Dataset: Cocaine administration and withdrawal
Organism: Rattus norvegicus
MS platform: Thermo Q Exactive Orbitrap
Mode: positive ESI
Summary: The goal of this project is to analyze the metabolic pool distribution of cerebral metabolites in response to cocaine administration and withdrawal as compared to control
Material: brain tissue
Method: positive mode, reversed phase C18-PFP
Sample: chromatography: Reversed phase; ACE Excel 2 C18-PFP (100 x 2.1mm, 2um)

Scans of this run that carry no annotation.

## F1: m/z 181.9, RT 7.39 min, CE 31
'134.1': 100
'133.2': 52
'164.0': 43
'135.1': 42
'163.2': 18
'149.1': 6
'136.2': 5
'162.1': 4
'153.1': 4
'122.9': 3
'154.1': 3
'161.0': 2
'140.2': 2

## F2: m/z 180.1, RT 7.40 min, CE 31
'163.1': 100
'134.2': 66
'133.1': 57
'162.0': 42
'151.0': 30
'135.1': 18
'161.1': 16
'147.0': 8
'152.1': 7
'132.3': 6
'148.0': 6
'123.2': 4
'105.1': 4
'153.1': 4
'137.2': 3
'150.1': 3
'145.1': 3
'165.1': 3

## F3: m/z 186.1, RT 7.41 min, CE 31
'170.1': 100
'167.1': 64
'169.1': 58
'168.3': 33
'110.2': 32
'143.1': 20
'139.1': 16
'123.2': 15
'157.1': 14
'95.1': 13
'120.0': 12
'104.0': 11
'151.2': 10
'77.1': 6
'149.2': 6
'140.1': 5
'146.0': 5
'158.1': 5
'125.0': 5
'138.5': 5
'141.0': 4
'142.5': 4

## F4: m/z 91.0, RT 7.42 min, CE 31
'73.2': 100
'72.3': 13

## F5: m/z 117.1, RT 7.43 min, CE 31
'59.1': 100
'70.1': 99
'99.1': 34
'75.2': 11
'85.1': 10
'71.1': 10
'98.1': 10
'89.1': 6
'72.2': 4
'84.2': 4
'88.1': 4
'73.1': 4
'100.1': 3
'87.1': 3

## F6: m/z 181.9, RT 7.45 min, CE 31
'134.1': 100
'133.2': 49
'135.1': 40
'164.0': 37
'163.2': 17
'149.0': 7
'136.1': 6
'165.1': 5
'105.2': 4
'153.1': 2
'162.1': 2

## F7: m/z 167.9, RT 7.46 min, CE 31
'150.0': 100
'149.1': 66
'139.0': 29
'140.1': 22
'121.2': 19
'151.1': 19
'123.1': 16
'125.1': 13
'134.9': 9
'122.1': 9
'107.2': 8
'105.1': 6
'126.0': 4
'124.1': 4
'111.2': 4
'109.2': 4
'141.1': 4
'131.0': 3
'95.0': 3
'97.1': 3
'81.1': 2
'110.2': 2

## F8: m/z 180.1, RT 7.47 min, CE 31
'163.1': 100
'133.1': 77
'134.1': 69
'162.0': 49
'151.0': 37
'135.1': 23
'161.0': 18
'147.1': 15
'152.0': 11
'132.2': 7
'105.1': 6
'150.2': 5
'137.2': 4
'148.0': 4
'123.1': 4
'149.0': 3
'146.3': 3
'119.2': 3
'153.2': 2
'145.2': 2
'138.3': 2

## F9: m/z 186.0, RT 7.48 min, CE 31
'170.0': 100
'167.0': 79
'169.1': 51
'110.1': 41
'168.3': 33
'139.1': 25
'157.1': 19
'143.0': 17
'120.0': 14
'123.1': 9
'95.1': 9
'104.1': 9
'151.2': 8
'77.1': 7
'111.2': 7
'140.1': 6
'141.1': 6
'149.1': 6
'138.1': 5
'144.1': 5
'125.1': 5
'158.2': 5

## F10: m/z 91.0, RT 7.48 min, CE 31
'73.0': 100
'74.1': 3

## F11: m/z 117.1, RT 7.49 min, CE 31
'70.1': 100
'59.1': 79
'99.2': 35
'71.1': 12
'85.1': 12
'75.2': 9
'89.1': 6
'100.1': 5
'88.2': 5
'72.2': 4
'87.3': 4
'98.1': 3
'74.2': 3
'73.1': 3
'58.1': 2
'84.1': 2
